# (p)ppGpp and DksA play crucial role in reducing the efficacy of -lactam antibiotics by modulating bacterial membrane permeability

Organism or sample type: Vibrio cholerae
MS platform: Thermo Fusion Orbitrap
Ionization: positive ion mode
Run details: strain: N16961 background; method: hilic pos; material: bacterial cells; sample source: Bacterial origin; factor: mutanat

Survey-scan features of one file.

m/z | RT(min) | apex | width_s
385.317 | 1.43 | 7.4e4 | 14
140.002 | 1.43 | 6.9e4 | 21
357.286 | 1.43 | 4.9e4 | 14
277.105 | 1.43 | 4.1e4 | 11
233.079 | 1.43 | 4.0e4 | 14
239.149 | 1.43 | 3.9e4 | 16
498.401 | 1.43 | 2.4e4 | 16
256.175 | 1.43 | 1.6e4 | 16
215.223 | 1.43 | 1.2e4 | 7
413.349 | 1.43 | 8.7e3 | 9
146.081 | 1.46 | 6.3e4 | 11
475.325 | 1.46 | 6.1e4 | 9
181.028 | 1.46 | 6.1e4 | 21
195.123 | 1.46 | 5.1e4 | 16
583.454 | 1.46 | 4.7e4 | 11
249.157 | 1.46 | 4.4e4 | 11
588.409 | 1.46 | 3.9e4 | 9
272.233 | 1.46 | 2.8e4 | 16
313.214 | 1.46 | 2.6e4 | 30
316.223 | 1.46 | 2.2e4 | 12
679.512 | 1.46 | 1.8e4 | 11
271.131 | 1.46 | 1.5e4 | 30
330.250 | 1.46 | 1.2e4 | 14
679.336 | 1.46 | 9.8e3 | 12
192.175 | 1.46 | 7.9e3 | 20
272.197 | 1.49 | 1.9e4 | 21
158.012 | 1.49 | 1.7e4 | 14
209.165 | 1.49 | 1.5e4 | 14
396.801 | 1.49 | 1.5e4 | 7
330.239 | 1.49 | 1.3e4 | 11
544.512 | 1.49 | 1.3e4 | 14
792.595 | 1.49 | 1.3e4 | 12
228.173 | 1.49 | 1.2e4 | 12
94.930 | 1.49 | 9.3e3 | 11
170.854 | 1.49 | 9.1e3 | 16
79.990 | 1.49 | 6.8e3 | 16
324.711 | 1.49 | 6.7e3 | 12
354.179 | 1.49 | 5.4e3 | 9
262.758 | 1.52 | 5.2e4 | 18
394.649 | 1.52 | 3.0e4 | 16
138.938 | 1.52 | 2.5e4 | 30
396.647 | 1.52 | 2.5e4 | 18
165.051 | 1.52 | 2.1e4 | 16
300.265 | 1.52 | 1.9e4 | 14
96.922 | 1.52 | 1.9e4 | 20
138.091 | 1.52 | 1.5e4 | 12
562.483 | 1.52 | 1.2e4 | 14
164.935 | 1.52 | 1.1e4 | 11
398.644 | 1.52 | 1.1e4 | 14
310.153 | 1.52 | 9.8e3 | 12
347.736 | 1.52 | 8.8e3 | 12
420.319 | 1.52 | 7.4e3 | 34
380.672 | 1.52 | 7.4e3 | 12
304.743 | 1.52 | 7.1e3 | 12
271.806 | 1.52 | 5.5e3 | 9
123.055 | 1.55 | 5.8e4 | 14
260.761 | 1.55 | 5.6e4 | 18
320.717 | 1.55 | 3.1e4 | 18
189.052 | 1.55 | 2.7e4 | 12
186.828 | 1.55 | 2.6e4 | 18
486.553 | 1.55 | 2.6e4 | 12
470.579 | 1.55 | 2.4e4 | 16
246.784 | 1.55 | 2.4e4 | 18
318.720 | 1.55 | 2.2e4 | 16
468.582 | 1.55 | 2.2e4 | 16
340.685 | 1.55 | 1.8e4 | 14
287.780 | 1.55 | 1.7e4 | 14
120.966 | 1.55 | 1.6e4 | 25
414.618 | 1.55 | 1.4e4 | 14
202.107 | 1.55 | 1.4e4 | 16
159.113 | 1.55 | 1.4e4 | 23
560.486 | 1.55 | 1.3e4 | 12
455.174 | 1.55 | 1.3e4 | 16
542.514 | 1.55 | 1.2e4 | 14
197.069 | 1.55 | 1.0e4 | 11
437.642 | 1.55 | 9.6e3 | 14
248.781 | 1.55 | 9.3e3 | 16
297.240 | 1.55 | 9.3e3 | 18
452.608 | 1.55 | 9.2e3 | 18
528.538 | 1.55 | 8.9e3 | 11
618.444 | 1.55 | 8.8e3 | 11
764.544 | 1.55 | 8.5e3 | 14
526.540 | 1.55 | 7.4e3 | 9
158.096 | 1.55 | 7.3e3 | 65
694.374 | 1.55 | 7.2e3 | 12
456.602 | 1.55 | 6.9e3 | 11
564.480 | 1.55 | 5.9e3 | 11
116.053 | 1.55 | 5.9e3 | 20
170.096 | 1.55 | 5.9e3 | 32
818.359 | 1.55 | 5.4e3 | 16
202.180 | 1.55 | 5.1e3 | 12
338.688 | 1.58 | 3.6e4 | 16
412.621 | 1.58 | 3.0e4 | 18
410.623 | 1.58 | 3.0e4 | 16
244.787 | 1.58 | 2.3e4 | 18
484.556 | 1.58 | 2.2e4 | 14
122.925 | 1.58 | 2.0e4 | 28
299.198 | 1.58 | 1.9e4 | 28
218.943 | 1.58 | 1.9e4 | 28
408.626 | 1.58 | 1.8e4 | 14
488.550 | 1.58 | 1.7e4 | 14
363.710 | 1.58 | 1.4e4 | 14
472.576 | 1.58 | 1.4e4 | 14
546.509 | 1.58 | 1.2e4 | 14
454.605 | 1.58 | 1.1e4 | 14
482.559 | 1.58 | 1.1e4 | 11
558.489 | 1.58 | 1.1e4 | 12
513.572 | 1.58 | 9.7e3 | 9
421.668 | 1.58 | 9.2e3 | 12
236.915 | 1.58 | 8.8e3 | 14
230.115 | 1.58 | 8.2e3 | 12
220.902 | 1.58 | 8.2e3 | 14
251.949 | 1.58 | 8.0e3 | 11
365.707 | 1.58 | 7.7e3 | 11
284.805 | 1.58 | 7.6e3 | 11
906.387 | 1.58 | 7.0e3 | 12
908.384 | 1.58 | 6.8e3 | 9
569.533 | 1.58 | 6.8e3 | 11
490.548 | 1.58 | 6.4e3 | 9
323.299 | 1.58 | 5.6e3 | 16
336.691 | 1.60 | 5.6e4 | 16
334.693 | 1.60 | 3.9e4 | 16
234.917 | 1.60 | 3.6e4 | 30
297.133 | 1.60 | 2.3e4 | 18
322.714 | 1.60 | 2.3e4 | 16
139.915 | 1.60 | 1.9e4 | 12
116.891 | 1.60 | 1.7e4 | 18
151.097 | 1.60 | 1.6e4 | 23
188.825 | 1.60 | 1.6e4 | 19
392.652 | 1.60 | 1.5e4 | 18
213.847 | 1.60 | 1.2e4 | 14
289.777 | 1.60 | 1.2e4 | 14
361.712 | 1.60 | 1.2e4 | 14
378.675 | 1.60 | 1.1e4 | 16
69.045 | 1.60 | 1.0e4 | 11
345.739 | 1.60 | 8.7e3 | 12
620.441 | 1.60 | 8.6e3 | 12
864.527 | 1.60 | 8.5e3 | 12
134.081 | 1.60 | 8.5e3 | 11
430.244 | 1.60 | 8.4e3 | 28
505.184 | 1.60 | 7.4e3 | 12
721.506 | 1.60 | 6.9e3 | 14
266.753 | 1.60 | 6.6e3 | 11
616.447 | 1.60 | 6.6e3 | 11
435.645 | 1.60 | 6.5e3 | 9
927.316 | 1.60 | 6.0e3 | 12
172.851 | 1.60 | 5.7e3 | 11
286.180 | 1.60 | 5.5e3 | 14
530.535 | 1.60 | 5.1e3 | 9
114.894 | 1.63 | 4.2e4 | 21
241.155 | 1.63 | 2.8e4 | 21
264.755 | 1.63 | 2.3e4 | 16
81.017 | 1.63 | 2.2e4 | 16
279.111 | 1.63 | 1.6e4 | 9
299.208 | 1.63 | 1.1e4 | 9
880.502 | 1.63 | 1.1e4 | 16
289.141 | 1.63 | 9.9e3 | 18
485.258 | 1.63 | 9.7e3 | 30
245.100 | 1.63 | 8.8e3 | 9
663.454 | 1.63 | 8.3e3 | 39
534.291 | 1.63 | 7.4e3 | 35
901.432 | 1.63 | 7.2e3 | 14
276.253 | 1.63 | 6.3e3 | 35
252.181 | 1.63 | 5.8e3 | 30
306.243 | 1.63 | 5.3e3 | 21
358.368 | 1.66 | 5.7e4 | 9
400.379 | 1.66 | 2.3e4 | 9
402.394 | 1.66 | 2.3e4 | 9
680.481 | 1.66 | 2.0e4 | 46
840.640 | 1.66 | 1.9e4 | 14
838.643 | 1.66 | 1.7e4 | 11
859.572 | 1.66 | 1.7e4 | 12
843.598 | 1.66 | 1.4e4 | 7
836.646 | 1.66 | 1.3e4 | 14
820.672 | 1.66 | 1.2e4 | 7
334.764 | 1.66 | 1.2e4 | 11
861.570 | 1.66 | 1.2e4 | 16
863.567 | 1.66 | 1.1e4 | 9
845.596 | 1.66 | 1.1e4 | 12
176.038 | 1.66 | 1.1e4 | 27
824.667 | 1.66 | 1.1e4 | 7
882.499 | 1.66 | 1.0e4 | 14
887.454 | 1.66 | 1.0e4 | 12
803.737 | 1.66 | 1.0e4 | 11
866.525 | 1.66 | 9.7e3 | 14
857.575 | 1.66 | 9.4e3 | 11
862.531 | 1.66 | 8.5e3 | 12
98.919 | 1.66 | 7.1e3 | 18
847.593 | 1.66 | 7.0e3 | 11
269.100 | 1.66 | 6.4e3 | 11
502.244 | 1.66 | 6.4e3 | 30
884.497 | 1.66 | 5.9e3 | 12
775.855 | 1.69 | 7.2e4 | 12
773.858 | 1.69 | 5.6e4 | 9
777.852 | 1.69 | 5.4e4 | 9
798.781 | 1.69 | 4.5e4 | 7
796.785 | 1.69 | 4.2e4 | 7
794.787 | 1.69 | 3.6e4 | 7
779.849 | 1.69 | 3.3e4 | 7
771.861 | 1.69 | 3.1e4 | 7
817.714 | 1.69 | 2.5e4 | 9
819.711 | 1.69 | 2.5e4 | 9
800.779 | 1.69 | 2.2e4 | 7
815.716 | 1.69 | 1.9e4 | 11
821.708 | 1.69 | 1.6e4 | 9
792.790 | 1.69 | 1.5e4 | 5
801.740 | 1.69 | 1.3e4 | 11
119.086 | 1.69 | 5.9e3 | 18
758.920 | 1.72 | 4.6e4 | 9
316.321 | 1.72 | 4.6e4 | 9
750.932 | 1.72 | 4.4e4 | 9
122.081 | 1.72 | 2.4e4 | 32
760.917 | 1.72 | 2.1e4 | 11
297.058 | 1.72 | 1.6e4 | 32
349.055 | 1.72 | 1.3e4 | 11
430.961 | 1.72 | 1.3e4 | 11
645.937 | 1.72 | 1.3e4 | 11
738.952 | 1.72 | 1.2e4 | 14
846.442 | 1.72 | 8.3e3 | 14
480.280 | 1.72 | 7.2e3 | 12
100.112 | 1.72 | 6.3e3 | 14
215.125 | 1.72 | 6.1e3 | 11
334.303 | 1.72 | 5.7e3 | 42
318.191 | 1.72 | 5.7e3 | 14
288.290 | 1.75 | 4.0e4 | 11
335.254 | 1.75 | 3.4e4 | 11
573.988 | 1.75 | 1.5e4 | 9
895.003 | 1.75 | 1.3e4 | 14
274.228 | 1.75 | 8.5e3 | 9
174.149 | 1.75 | 8.5e3 | 16
127.050 | 1.75 | 7.3e3 | 11
94.032 | 1.75 | 7.2e3 | 11
448.254 | 1.75 | 6.3e3 | 25
300.290 | 1.75 | 5.8e3 | 11
564.338 | 1.75 | 5.8e3 | 18
445.120 | 1.75 | 5.4e3 | 18
274.330 | 1.78 | 3.0e4 | 9
274.220 | 1.78 | 2.9e4 | 11
362.327 | 1.78 | 2.9e4 | 11
372.347 | 1.78 | 2.3e4 | 14
230.248 | 1.78 | 2.1e4 | 14
274.541 | 1.78 | 2.0e4 | 11
90.055 | 1.78 | 1.2e4 | 14
342.373 | 1.78 | 1.2e4 | 12
681.484 | 1.78 | 1.0e4 | 35
452.322 | 1.78 | 7.7e3 | 30
337.314 | 1.78 | 5.5e3 | 32
150.055 | 1.81 | 5.3e4 | 12
343.296 | 1.81 | 2.8e4 | 11
256.264 | 1.81 | 1.5e4 | 14
504.850 | 1.81 | 1.4e4 | 16
274.006 | 1.81 | 1.3e4 | 9
199.970 | 1.81 | 8.6e3 | 30
482.022 | 1.81 | 7.7e3 | 30
334.295 | 1.81 | 6.4e3 | 16
260.258 | 1.84 | 2.5e4 | 11
314.342 | 1.84 | 2.3e4 | 12
274.216 | 1.84 | 1.8e4 | 12
362.974 | 1.84 | 1.7e4 | 35
364.261 | 1.84 | 1.6e4 | 11
570.993 | 1.84 | 7.3e3 | 14
529.385 | 1.84 | 7.1e3 | 18
154.086 | 1.84 | 6.8e3 | 16
456.519 | 1.84 | 6.7e3 | 25
724.013 | 1.84 | 5.8e3 | 32
176.092 | 1.87 | 5.0e4 | 16
265.196 | 1.87 | 4.3e4 | 9
158.081 | 1.87 | 3.5e4 | 18
350.512 | 1.87 | 8.7e3 | 28
466.983 | 1.87 | 7.2e3 | 27
252.973 | 1.87 | 6.0e3 | 28
682.990 | 1.87 | 5.1e3 | 27
504.348 | 1.90 | 2.1e4 | 16
376.342 | 1.90 | 8.0e3 | 14
286.310 | 1.93 | 7.1e4 | 14
562.525 | 1.93 | 4.2e4 | 30
885.537 | 1.93 | 2.1e4 | 32
170.081 | 1.93 | 2.0e4 | 18
148.097 | 1.93 | 8.7e3 | 11
720.536 | 1.93 | 8.5e3 | 30
483.020 | 1.93 | 8.3e3 | 28
336.568 | 1.93 | 7.8e3 | 12
113.035 | 1.93 | 5.0e3 | 16
139.050 | 1.96 | 3.8e4 | 25
121.040 | 1.96 | 2.4e4 | 27
494.324 | 1.96 | 1.3e4 | 11
521.984 | 1.96 | 5.9e3 | 28
177.095 | 1.96 | 5.1e3 | 11
360.977 | 1.99 | 3.9e4 | 46
565.521 | 1.99 | 2.7e4 | 28
734.993 | 1.99 | 2.3e4 | 34
720.019 | 1.99 | 2.0e4 | 34
303.979 | 1.99 | 1.3e4 | 30
482.324 | 1.99 | 1.3e4 | 9
161.092 | 1.99 | 1.1e4 | 16
232.227 | 1.99 | 1.1e4 | 12
108.993 | 1.99 | 1.0e4 | 30
243.170 | 1.99 | 8.6e3 | 30
615.528 | 1.99 | 8.6e3 | 21
430.017 | 1.99 | 8.2e3 | 27
99.081 | 1.99 | 5.6e3 | 14
611.185 | 1.99 | 5.5e3 | 14
358.980 | 2.02 | 7.0e4 | 62
305.976 | 2.02 | 2.4e4 | 28
718.022 | 2.02 | 2.3e4 | 34
716.026 | 2.02 | 1.9e4 | 32
726.528 | 2.02 | 1.7e4 | 30
184.170 | 2.02 | 1.1e4 | 11
617.526 | 2.02 | 9.7e3 | 25
348.311 | 2.02 | 8.1e3 | 14
880.545 | 2.02 | 8.0e3 | 30
485.017 | 2.02 | 6.9e3 | 20
884.538 | 2.05 | 2.5e4 | 30
356.983 | 2.05 | 1.9e4 | 34
518.265 | 2.05 | 1.6e4 | 9
307.974 | 2.05 | 1.4e4 | 28
872.576 | 2.05 | 1.4e4 | 14
654.073 | 2.05 | 1.2e4 | 23
525.559 | 2.05 | 1.0e4 | 20
977.085 | 2.05 | 8.2e3 | 11
163.123 | 2.05 | 7.1e3 | 7
118.123 | 2.05 | 5.1e3 | 39
564.522 | 2.08 | 4.1e4 | 30
561.527 | 2.08 | 3.4e4 | 30
492.249 | 2.08 | 3.0e4 | 11
420.551 | 2.08 | 2.5e4 | 18
722.533 | 2.08 | 2.5e4 | 32
882.542 | 2.08 | 2.1e4 | 28
713.566 | 2.08 | 1.8e4 | 16
291.038 | 2.08 | 1.5e4 | 23
983.076 | 2.08 | 1.3e4 | 27
887.534 | 2.08 | 1.2e4 | 28
313.546 | 2.08 | 1.1e4 | 20
722.052 | 2.08 | 1.1e4 | 21
618.524 | 2.08 | 8.6e3 | 16
526.557 | 2.08 | 8.4e3 | 21
429.019 | 2.08 | 7.8e3 | 21
309.971 | 2.08 | 6.0e3 | 20
879.546 | 2.08 | 5.2e3 | 11
366.549 | 2.11 | 4.0e4 | 21
392.052 | 2.11 | 3.9e4 | 20
450.048 | 2.11 | 3.7e4 | 20
604.065 | 2.11 | 3.4e4 | 14
664.058 | 2.11 | 3.3e4 | 18
723.532 | 2.11 | 3.2e4 | 32
724.530 | 2.11 | 2.9e4 | 30
470.559 | 2.11 | 2.5e4 | 14
552.559 | 2.11 | 2.4e4 | 16
725.529 | 2.11 | 2.4e4 | 30
741.984 | 2.11 | 2.3e4 | 32
311.549 | 2.11 | 2.1e4 | 16
869.081 | 2.11 | 1.9e4 | 14
721.534 | 2.11 | 1.9e4 | 32
554.556 | 2.11 | 1.9e4 | 14
505.048 | 2.11 | 1.8e4 | 21
560.528 | 2.11 | 1.8e4 | 27
421.549 | 2.11 | 1.8e4 | 16
823.068 | 2.11 | 1.7e4 | 21
102.128 | 2.11 | 1.7e4 | 184
548.066 | 2.11 | 1.6e4 | 21
475.551 | 2.11 | 1.4e4 | 12
875.572 | 2.11 | 1.4e4 | 18
725.050 | 2.11 | 1.0e4 | 21
722.016 | 2.11 | 1.0e4 | 32
727.526 | 2.11 | 1.0e4 | 25
286.044 | 2.11 | 9.7e3 | 23
348.515 | 2.11 | 9.4e3 | 28
469.560 | 2.11 | 8.9e3 | 14
716.562 | 2.11 | 8.5e3 | 12
739.569 | 2.11 | 7.7e3 | 9
288.041 | 2.11 | 7.4e3 | 16
517.989 | 2.11 | 7.0e3 | 23
105.090 | 2.11 | 6.7e3 | 16
369.545 | 2.11 | 6.2e3 | 11
314.544 | 2.11 | 6.0e3 | 14
871.078 | 2.14 | 6.5e4 | 18
181.038 | 2.14 | 6.3e4 | 21
389.057 | 2.14 | 6.2e4 | 20
503.051 | 2.14 | 5.7e4 | 21
339.049 | 2.14 | 4.9e4 | 20
364.552 | 2.14 | 4.7e4 | 16
365.551 | 2.14 | 4.6e4 | 20
563.524 | 2.14 | 4.4e4 | 32
418.554 | 2.14 | 4.4e4 | 18
495.063 | 2.14 | 4.3e4 | 21
473.554 | 2.14 | 4.3e4 | 16
419.552 | 2.14 | 4.2e4 | 14
656.070 | 2.14 | 4.0e4 | 21
472.556 | 2.14 | 3.9e4 | 20
471.557 | 2.14 | 3.9e4 | 18
870.080 | 2.14 | 3.5e4 | 20
344.041 | 2.14 | 3.4e4 | 23
549.065 | 2.14 | 3.1e4 | 14
417.555 | 2.14 | 3.1e4 | 20
553.557 | 2.14 | 2.7e4 | 16
883.540 | 2.14 | 2.7e4 | 30
557.053 | 2.14 | 2.6e4 | 21
819.074 | 2.14 | 2.6e4 | 20
363.553 | 2.14 | 2.6e4 | 16
337.052 | 2.14 | 2.5e4 | 14
